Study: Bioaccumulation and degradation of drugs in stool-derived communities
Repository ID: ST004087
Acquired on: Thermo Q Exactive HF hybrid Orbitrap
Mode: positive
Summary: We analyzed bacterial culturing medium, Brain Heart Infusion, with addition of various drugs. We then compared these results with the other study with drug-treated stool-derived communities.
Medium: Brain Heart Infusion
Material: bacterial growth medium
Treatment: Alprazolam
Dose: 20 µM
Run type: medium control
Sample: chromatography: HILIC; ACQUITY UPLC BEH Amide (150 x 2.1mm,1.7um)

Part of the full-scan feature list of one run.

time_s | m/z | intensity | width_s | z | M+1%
33 | 176.9508 | 1.5e6 | 1 | - | -
33 | 198.1126 | 9.2e5 | 2 | - | -
33 | 206.1289 | 9.1e5 | 6 | - | -
33 | 190.1187 | 4.2e5 | 3 | - | -
34 | 126.4942 | 3.4e6 | 2 | - | -
34 | 135.4995 | 3.3e6 | 3 | - | -
34 | 147.0075 | 2.6e6 | 2 | - | -
34 | 158.0634 | 2.0e6 | 4 | - | -
34 | 212.0918 | 1.5e6 | 5 | - | -
34 | 232.0640 | 1.4e6 | 2 | - | -
34 | 324.8765 | 1.4e6 | 2 | - | -
34 | 184.0970 | 1.0e6 | 2 | - | -
34 | 365.9028 | 2.2e6 | 2 | - | -
34 | 223.9685 | 1.6e6 | 7 | - | -
34 | 292.1036 | 9.5e5 | 1 | - | -
35 | 274.1838 | 1.7e6 | 2 | - | -
35 | 62.9905 | 4.0e6 | 6 | - | -
35 | 402.8902 | 3.7e6 | 4 | - | -
35 | 153.9931 | 1.0e6 | 2 | - | -
35 | 145.9858 | 4.7e6 | 2 | - | -
35 | 165.5012 | 2.5e6 | 5 | - | -
35 | 143.9902 | 2.2e6 | 5 | - | -
35 | 255.9632 | 1.9e6 | 3 | - | -
35 | 134.9564 | 1.7e6 | 4 | - | -
35 | 64.2394 | 1.0e6 | 2 | - | -
36 | 183.9950 | 1.5e6 | 1 | - | -
36 | 65.9941 | 2.7e6 | 6 | - | -
36 | 257.9628 | 3.4e6 | 5 | - | -
36 | 373.0071 | 3.0e6 | 2 | - | -
36 | 246.9313 | 2.5e6 | 5 | - | -
36 | 81.0039 | 2.2e6 | 8 | - | -
36 | 83.0166 | 2.1e6 | 7 | - | -
36 | 161.0269 | 1.7e6 | 5 | - | -
37 | 283.1057 | 1.9e6 | 2 | - | -
38 | 62.0190 | 4.7e6 | 6 | - | -
38 | 63.0070 | 2.4e6 | 6 | - | -
38 | 115.0504 | 2.3e6 | 5 | - | -
38 | 162.0775 | 4.0e6 | 4 | - | -
38 | 221.9732 | 2.3e6 | 9 | - | -
38 | 147.0074 | 1.7e6 | 3 | - | -
39 | 124.0758 | 4.6e6 | 5 | - | -
39 | 146.0601 | 4.5e6 | 3 | - | -
39 | 154.0863 | 3.9e6 | 9 | - | -
39 | 160.0969 | 2.9e6 | 3 | - | -
39 | 181.0971 | 2.2e6 | 3 | - | -
39 | 168.1019 | 1.5e6 | 5 | - | -
39 | 365.9030 | 1.2e6 | 6 | - | -
39 | 204.1232 | 2.7e6 | 6 | - | -
39 | 273.1809 | 2.4e6 | 4 | - | -
39 | 453.3075 | 1.3e6 | 3 | - | -
39 | 311.0871 | 1.1e6 | 8 | - | -
39 | 134.9564 | 1.8e6 | 3 | - | -
39 | 225.1233 | 1.7e6 | 3 | - | -
40 | 257.9631 | 1.7e6 | 2 | - | -
40 | 96.0481 | 1.1e6 | 4 | - | -
40 | 138.0914 | 3.1e6 | 10 | - | -
40 | 202.1227 | 8.0e5 | 71 | - | -
41 | 104.0709 | 2.0e6 | 4 | - | -
41 | 186.0762 | 1.2e6 | 4 | - | -
41 | 339.1376 | 3.1e6 | 4 | - | -
41 | 305.1707 | 3.0e6 | 10 | - | -
41 | 361.0479 | 9.7e5 | 2 | - | -
41 | 81.0164 | 2.4e6 | 3 | - | -
41 | 421.2445 | 1.4e6 | 3 | - | -
41 | 126.4943 | 1.4e6 | 4 | - | -
41 | 188.0918 | 1.3e6 | 4 | - | -
41 | 301.1184 | 1.1e6 | 4 | - | -
41 | 378.0386 | 9.9e5 | 2 | - | -
41 | 211.1442 | 6.2e5 | 9 | - | -
42 | 227.1390 | 4.4e6 | 7 | 1 | 16
42 | 117.0059 | 2.6e6 | 5 | - | -
42 | 241.0819 | 1.1e6 | 2 | - | -
42 | 328.2230 | 5.9e5 | 4 | - | -
42 | 234.9674 | 4.7e5 | 2 | - | -
42 | 236.9627 | 4.4e6 | 5 | - | -
42 | 149.0710 | 3.5e6 | 4 | - | -
42 | 207.1856 | 2.8e6 | 3 | - | -
42 | 217.9773 | 2.2e6 | 9 | - | -
42 | 229.1547 | 2.0e6 | 6 | - | -
42 | 108.0447 | 1.7e6 | 6 | - | -
42 | 72.0813 | 1.6e6 | 7 | - | -
42 | 199.1886 | 1.3e6 | 96 | - | -
42 | 204.0868 | 1.2e6 | 3 | - | -
42 | 176.9507 | 1.1e6 | 2 | - | -
42 | 228.1577 | 8.2e5 | 6 | - | -
42 | 250.1550 | 7.7e5 | 3 | - | -
42 | 171.1128 | 6.5e5 | 3 | - | -
42 | 108.0008 | 6.2e5 | 4 | - | -
42 | 547.2793 | 5.1e5 | 3 | - | -
42 | 139.0867 | 4.8e5 | 6 | - | -
42 | 298.1761 | 3.6e5 | 8 | - | -
43 | 173.1285 | 4.1e6 | 7 | - | -
43 | 172.0968 | 1.4e6 | 5 | - | -
43 | 237.1233 | 7.8e5 | 4 | - | -
43 | 122.0602 | 5.9e5 | 4 | - | -
43 | 112.0182 | 4.6e5 | 7 | - | -
43 | 128.0708 | 2.5e6 | 4 | - | -
43 | 199.9753 | 1.3e6 | 4 | - | -
43 | 278.0144 | 6.2e5 | 2 | - | -
43 | 301.1756 | 4.2e5 | 4 | - | -
43 | 168.0631 | 3.0e6 | 2 | - | -
43 | 128.5139 | 1.9e6 | 4 | - | -
43 | 139.9880 | 1.2e6 | 18 | - | -
43 | 368.9026 | 5.6e5 | 2 | - | -
43 | 218.9757 | 4.3e5 | 5 | - | -
43 | 103.9561 | 3.6e5 | 8 | - | -
44 | 122.0966 | 3.2e6 | 4 | - | -
44 | 236.0951 | 1.2e6 | 4 | - | -
44 | 208.0969 | 1.2e6 | 4 | - | -
44 | 213.1023 | 1.2e6 | 4 | - | -
44 | 331.9151 | 9.0e5 | 3 | - | -
44 | 263.9987 | 8.5e5 | 2 | - | -
44 | 143.0816 | 6.1e5 | 4 | - | -
44 | 163.0866 | 5.9e5 | 5 | - | -
44 | 296.0328 | 5.8e5 | 3 | - | -
44 | 191.1390 | 4.7e5 | 2 | - | -
44 | 529.2656 | 4.6e5 | 4 | - | -
44 | 280.1655 | 4.4e5 | 4 | - | -
44 | 174.1318 | 4.2e5 | 2 | - | -
44 | 169.9774 | 4.1e5 | 9 | - | -
44 | 512.2583 | 4.1e5 | 3 | - | -
44 | 387.2026 | 3.9e5 | 4 | - | -
44 | 151.0967 | 3.4e5 | 4 | - | -
44 | 219.1857 | 3.4e5 | 3 | - | -
44 | 219.1131 | 3.3e5 | 4 | - | -
44 | 114.0916 | 2.0e6 | 62 | - | -
44 | 201.1234 | 1.5e6 | 5 | - | -
44 | 241.1699 | 1.4e6 | 6 | - | -
44 | 309.1558 | 1.0e6 | 6 | - | -
44 | 239.1390 | 8.7e5 | 6 | - | -
44 | 301.0483 | 6.8e5 | 4 | - | -
44 | 296.0693 | 5.1e5 | 4 | - | -
44 | 227.0113 | 5.0e5 | 2 | - | -
44 | 284.1605 | 4.2e5 | 8 | - | -
45 | 156.0655 | 4.1e6 | 3 | - | -
45 | 174.0762 | 2.2e6 | 3 | - | -
45 | 196.0582 | 8.8e5 | 2 | - | -
45 | 212.0917 | 7.4e5 | 9 | - | -
45 | 342.0747 | 6.9e5 | 4 | - | -
45 | 132.0657 | 6.4e5 | 3 | - | -
45 | 125.0792 | 3.9e5 | 4 | - | -
45 | 172.9564 | 3.3e5 | 6 | - | -
45 | 176.1183 | 3.7e5 | 3 | - | -
45 | 287.1602 | 3.5e5 | 9 | - | -
45 | 469.3024 | 3.4e5 | 5 | - | -
45 | 184.9856 | 3.5e6 | 18 | - | -
45 | 259.1654 | 1.7e6 | 10 | - | -
45 | 186.9810 | 1.6e6 | 16 | - | -
45 | 159.1129 | 1.5e6 | 6 | - | -
45 | 328.9156 | 1.4e6 | 7 | - | -
45 | 511.2553 | 1.3e6 | 6 | - | -
45 | 317.0302 | 1.2e6 | 5 | - | -
45 | 97.9691 | 9.1e5 | 16 | - | -
45 | 291.1343 | 7.9e5 | 7 | - | -
45 | 111.0205 | 7.2e5 | 14 | - | -
45 | 358.0569 | 6.4e5 | 5 | - | -
45 | 140.9958 | 5.7e5 | 16 | - | -
45 | 110.5220 | 5.4e5 | 5 | - | -
45 | 111.0556 | 5.1e5 | 6 | - | -
45 | 225.1422 | 4.0e5 | 3 | - | -
46 | 205.1700 | 4.5e6 | 6 | 1 | 13
46 | 227.1543 | 3.9e6 | 6 | - | -
46 | 291.1551 | 1.6e6 | 7 | - | -
46 | 266.1653 | 1.2e6 | 6 | - | -
46 | 180.1019 | 1.1e6 | 4 | - | -
46 | 198.1126 | 9.2e5 | 8 | - | -
46 | 247.1076 | 9.0e5 | 4 | - | -
46 | 296.1353 | 8.3e5 | 6 | - | -
46 | 223.9885 | 6.5e5 | 12 | - | -
46 | 439.1324 | 5.0e5 | 3 | - | -
46 | 345.0789 | 4.8e5 | 2 | - | -
46 | 305.8995 | 4.2e5 | 5 | - | -
46 | 99.0638 | 3.8e5 | 4 | - | -
46 | 113.0712 | 3.5e5 | 5 | - | -
46 | 98.5124 | 2.8e6 | 15 | - | -
46 | 138.9954 | 2.5e6 | 15 | - | -
46 | 158.0812 | 2.2e6 | 5 | - | -
46 | 252.1232 | 8.2e5 | 3 | - | -
46 | 287.8888 | 6.9e5 | 7 | - | -
46 | 184.0969 | 6.2e5 | 6 | - | -
46 | 112.0760 | 4.1e5 | 7 | - | -
46 | 79.0286 | 3.9e5 | 4 | - | -
46 | 109.0226 | 3.8e5 | 16 | - | -
47 | 261.1446 | 1.0e6 | 9 | - | -
47 | 235.1078 | 8.6e5 | 8 | - | -
47 | 269.1134 | 5.8e5 | 4 | - | -
47 | 78.8253 | 5.6e5 | 2 | - | -
47 | 280.1811 | 4.6e5 | 4 | - | -
47 | 473.1167 | 4.0e5 | 3 | - | -
47 | 176.0918 | 2.3e6 | 2 | - | -
47 | 180.1580 | 1.6e6 | 7 | - | -
47 | 109.0764 | 6.8e5 | 7 | - | -
47 | 359.2653 | 6.1e5 | 5 | - | -
47 | 123.0476 | 3.3e5 | 3 | - | -
47 | 79.0345 | 2.2e6 | 4 | - | -
47 | 79.0095 | 1.7e6 | 2 | - | -
47 | 159.9692 | 1.6e6 | 16 | - | -
47 | 238.1075 | 1.0e6 | 4 | - | -
47 | 210.1125 | 8.0e5 | 6 | - | -
47 | 130.1591 | 5.1e5 | 11 | - | -
47 | 226.0122 | 4.1e5 | 12 | - | -
47 | 335.0325 | 3.8e5 | 7 | - | -
47 | 178.0863 | 3.4e5 | 5 | - | -
48 | 257.1497 | 2.0e6 | 5 | 1 | 11
48 | 197.0923 | 1.7e6 | 3 | - | -
48 | 168.1132 | 1.6e6 | 4 | - | -
48 | 321.0696 | 1.1e6 | 4 | 1 | 28
48 | 441.2710 | 9.9e5 | 6 | 1 | 33
48 | 211.1264 | 9.2e5 | 6 | - | -
48 | 200.9958 | 9.0e5 | 14 | - | -
48 | 425.9729 | 7.4e5 | 5 | - | -
48 | 234.1337 | 7.3e5 | 3 | - | -
48 | 168.0657 | 5.9e5 | 5 | - | -
48 | 95.0607 | 5.7e5 | 10 | - | -
48 | 339.1552 | 3.4e5 | 6 | - | -
48 | 110.0203 | 4.7e6 | 24 | - | -
48 | 185.0970 | 4.2e6 | 4 | 1 | 10
48 | 130.0864 | 2.1e6 | 6 | - | -
48 | 110.0651 | 2.1e6 | 5 | - | -
48 | 180.9899 | 1.5e6 | 15 | - | -
48 | 437.1169 | 1.5e6 | 4 | 1 | 24
48 | 336.1897 | 1.3e6 | 5 | - | -
48 | 255.1341 | 8.9e5 | 7 | - | -
48 | 280.0431 | 8.6e5 | 4 | - | -
48 | 70.0656 | 8.1e5 | 11 | - | -
48 | 194.1038 | 7.9e5 | 4 | - | -
48 | 327.1552 | 6.3e5 | 7 | - | -
48 | 279.1335 | 6.1e5 | 8 | - | -
48 | 267.1325 | 5.5e5 | 5 | - | -
48 | 252.1343 | 4.2e5 | 8 | - | -
48 | 268.1291 | 4.1e5 | 4 | - | -
48 | 455.2867 | 3.9e5 | 10 | - | -
48 | 236.0530 | 3.9e5 | 3 | - | -
48 | 478.1433 | 3.5e5 | 2 | - | -
49 | 344.2181 | 3.0e6 | 10 | 1 | 18
49 | 271.1653 | 1.3e6 | 7 | 1 | 23
49 | 493.2660 | 1.2e6 | 4 | 1 | 24
49 | 423.1032 | 1.0e6 | 4 | - | -
49 | 224.0117 | 8.3e5 | 10 | - | -
49 | 396.2130 | 6.4e5 | 4 | - | -
49 | 89.5072 | 5.9e5 | 12 | - | -
49 | 200.0855 | 4.1e5 | 3 | - | -
49 | 123.0967 | 3.9e5 | 4 | - | -
49 | 245.1497 | 1.6e6 | 7 | 1 | 16
49 | 113.0348 | 1.0e6 | 3 | - | -
49 | 255.1705 | 5.5e5 | 7 | - | -
49 | 366.2002 | 5.5e5 | 5 | - | -
49 | 464.1282 | 4.8e5 | 2 | - | -
49 | 294.0536 | 4.7e5 | 5 | - | -
49 | 152.1435 | 3.6e5 | 6 | - | -
49 | 387.0887 | 3.6e5 | 2 | - | -
49 | 180.0652 | 3.3e5 | 3 | - | -
49 | 376.2082 | 3.3e5 | 5 | - | -
50 | 277.1396 | 1.2e6 | 7 | - | -
50 | 129.0660 | 8.4e5 | 4 | - | -
50 | 187.1078 | 6.7e5 | 4 | - | -
50 | 153.1023 | 4.5e5 | 9 | - | -
50 | 192.0690 | 1.4e6 | 5 | - | -
50 | 340.0592 | 9.2e5 | 5 | - | -
50 | 241.1184 | 5.2e5 | 10 | - | -
50 | 285.1446 | 4.8e5 | 11 | - | -
50 | 132.0657 | 3.4e5 | 2 | - | -
50 | 115.0868 | 1.7e6 | 5 | - | -
50 | 299.0326 | 1.4e6 | 5 | - | -
50 | 480.1546 | 9.2e5 | 3 | 1 | 21
50 | 254.1500 | 7.7e5 | 7 | - | -
50 | 328.1769 | 6.0e5 | 3 | - | -
50 | 192.0767 | 5.7e5 | 5 | - | -
50 | 368.2181 | 3.4e5 | 8 | - | -
51 | 88.1125 | 4.1e6 | 13 | - | -
51 | 152.0707 | 1.2e6 | 10 | - | -
51 | 326.0434 | 9.9e5 | 5 | - | -
51 | 143.0816 | 6.7e5 | 5 | - | -
51 | 252.0843 | 4.7e5 | 3 | - | -
51 | 197.1109 | 2.3e6 | 6 | - | -
51 | 509.1813 | 1.0e6 | 5 | 1 | 27
51 | 466.1406 | 8.6e5 | 5 | 1 | 25
51 | 280.0377 | 6.7e5 | 4 | - | -
51 | 301.0963 | 5.1e5 | 7 | - | -
51 | 179.0790 | 4.2e5 | 3 | - | -
52 | 285.0168 | 1.4e6 | 5 | - | -
52 | 477.2436 | 1.4e6 | 3 | - | -
52 | 398.0219 | 1.2e6 | 5 | 1 | 14
52 | 283.1088 | 7.1e5 | 11 | - | -
52 | 305.1132 | 4.5e5 | 9 | - | -
52 | 239.1028 | 3.6e5 | 5 | - | -
52 | 105.0702 | 9.0e5 | 7 | - | -
52 | 245.0954 | 1.4e6 | 3 | - | -
52 | 79.0346 | 9.8e5 | 3 | - | -
52 | 209.1285 | 9.3e5 | 5 | - | -
52 | 266.0903 | 8.7e5 | 5 | - | -
52 | 481.1387 | 6.2e5 | 3 | - | -
52 | 324.0934 | 4.1e5 | 3 | - | -
52 | 525.2238 | 3.9e5 | 2 | - | -
53 | 136.0619 | 4.6e6 | 6 | 1 | 10
53 | 99.0556 | 3.4e6 | 5 | - | -
53 | 170.0813 | 1.8e6 | 7 | - | -
53 | 257.1649 | 1.7e6 | 7 | 1 | 17
53 | 61.0402 | 1.7e6 | 10 | - | -
53 | 470.2615 | 1.6e6 | 4 | 1 | 22
53 | 238.1339 | 1.6e6 | 7 | - | -
53 | 252.1496 | 1.6e6 | 7 | 1 | 19
53 | 268.1657 | 1.5e6 | 7 | 1 | 22
53 | 116.1436 | 1.5e6 | 18 | - | -
53 | 455.2616 | 1.0e6 | 4 | 1 | 23
53 | 74.5233 | 1.0e6 | 6 | - | -
53 | 141.1023 | 9.8e5 | 6 | - | -
53 | 74.5247 | 7.3e5 | 6 | - | -
53 | 113.1076 | 7.2e5 | 7 | - | -
53 | 223.1806 | 6.6e5 | 9 | - | -
53 | 337.1396 | 5.7e5 | 5 | - | -
53 | 152.1306 | 4.3e5 | 2 | - | -
53 | 288.1918 | 4.1e5 | 5 | - | -
53 | 467.2868 | 3.6e5 | 10 | - | -
53 | 375.0676 | 3.3e5 | 4 | - | -
53 | 183.0952 | 3.0e6 | 6 | - | -
53 | 323.0802 | 1.7e6 | 6 | 1 | 16
53 | 328.0592 | 1.2e6 | 7 | - | -
53 | 177.1387 | 1.0e6 | 8 | - | -
53 | 233.1034 | 8.3e5 | 6 | - | -
53 | 539.2397 | 7.1e5 | 3 | - | -
53 | 369.0856 | 5.0e5 | 6 | - | -
53 | 171.0765 | 4.3e5 | 5 | - | -
53 | 323.1271 | 3.5e5 | 10 | - | -
54 | 243.1486 | 3.3e6 | 8 | - | -
54 | 524.1808 | 1.1e6 | 5 | - | -
54 | 274.1187 | 9.4e5 | 6 | - | -
54 | 379.1064 | 7.5e5 | 5 | - | -
54 | 284.1007 | 6.3e5 | 6 | - | -
54 | 469.2776 | 6.2e5 | 4 | - | -
54 | 127.0503 | 5.7e5 | 5 | - | -
54 | 594.1423 | 3.6e5 | 3 | - | -
54 | 131.0817 | 1.8e6 | 6 | - | -
54 | 491.2592 | 5.1e5 | 5 | - | -
54 | 154.1591 | 4.7e5 | 10 | - | -
54 | 523.1967 | 4.2e5 | 3 | - | -
55 | 487.2588 | 4.4e5 | 6 | - | -
55 | 179.0452 | 3.6e5 | 5 | - | -
55 | 183.0766 | 3.5e5 | 4 | - | -
55 | 385.2447 | 3.3e5 | 15 | - | -
55 | 114.0552 | 3.6e6 | 6 | - | -
55 | 338.0799 | 2.6e6 | 5 | 1 | 16
55 | 210.1144 | 1.5e6 | 5 | - | -
55 | 201.9911 | 1.2e6 | 4 | - | -
55 | 238.1188 | 9.6e5 | 6 | - | -
55 | 538.1965 | 6.0e5 | 5 | - | -
55 | 539.1798 | 5.6e5 | 4 | - | -
55 | 266.0518 | 5.0e5 | 4 | - | -
55 | 193.0879 | 4.7e5 | 5 | - | -
55 | 153.0637 | 4.0e5 | 3 | - | -
55 | 247.0748 | 3.3e5 | 6 | - | -
56 | 282.1198 | 2.1e6 | 5 | 1 | 11
56 | 342.0749 | 5.6e5 | 7 | - | -
56 | 337.0959 | 4.0e5 | 6 | - | -
56 | 204.0868 | 3.7e6 | 7 | 1 | 9
56 | 249.1346 | 9.4e5 | 8 | - | -
56 | 199.0870 | 7.7e5 | 6 | - | -
56 | 144.0809 | 4.6e5 | 14 | - | -
56 | 216.0769 | 3.7e5 | 6 | - | -
57 | 261.1270 | 3.9e6 | 10 | - | -
57 | 124.0395 | 2.7e6 | 2 | - | -
57 | 215.0698 | 8.9e5 | 5 | - | -
57 | 148.0969 | 3.6e5 | 5 | - | -
57 | 116.0709 | 3.6e6 | 7 | 1 | 7
57 | 249.1235 | 9.4e5 | 7 | - | -
57 | 163.0867 | 7.8e5 | 9 | - | -
57 | 175.1231 | 5.6e5 | 6 | - | -
57 | 516.1641 | 5.4e5 | 2 | - | -
57 | 295.1217 | 3.7e5 | 7 | - | -
57 | 158.1177 | 1.1e6 | 31 | - | -
57 | 515.1803 | 9.3e5 | 3 | - | -
57 | 192.0879 | 7.8e5 | 5 | - | -
57 | 493.1480 | 5.7e5 | 3 | - | -
57 | 501.1648 | 3.7e5 | 2 | - | -
58 | 182.0813 | 2.8e6 | 6 | 1 | 10
58 | 226.0686 | 2.2e6 | 6 | - | -
58 | 85.0401 | 1.3e6 | 6 | - | -
58 | 315.0638 | 1.2e6 | 4 | - | -
58 | 202.1075 | 9.8e5 | 4 | - | -
58 | 129.0660 | 8.7e5 | 6 | - | -
58 | 258.0739 | 7.2e5 | 3 | - | -
58 | 262.1303 | 5.2e5 | 8 | - | -
58 | 200.1395 | 5.2e5 | 8 | - | -
58 | 164.0707 | 4.7e5 | 7 | - | -
58 | 369.1654 | 3.6e5 | 6 | - | -
58 | 249.1446 | 3.4e5 | 7 | - | -
58 | 269.1862 | 3.3e5 | 3 | - | -
58 | 294.1184 | 3.3e6 | 6 | - | -
58 | 209.1650 | 1.7e6 | 12 | - | -
58 | 265.0007 | 1.1e6 | 3 | - | -
58 | 244.1529 | 1.1e6 | 9 | - | -
58 | 60.5369 | 7.9e5 | 10 | - | -
58 | 223.1442 | 7.5e5 | 6 | - | -
58 | 164.1363 | 7.0e5 | 65 | - | -
58 | 485.2768 | 5.9e5 | 5 | - | -
58 | 162.0763 | 5.2e5 | 5 | - | -
58 | 483.2428 | 5.0e5 | 4 | - | -
58 | 306.0274 | 4.6e5 | 2 | - | -
58 | 313.1761 | 4.0e5 | 8 | - | -
59 | 197.1286 | 3.0e6 | 11 | - | -
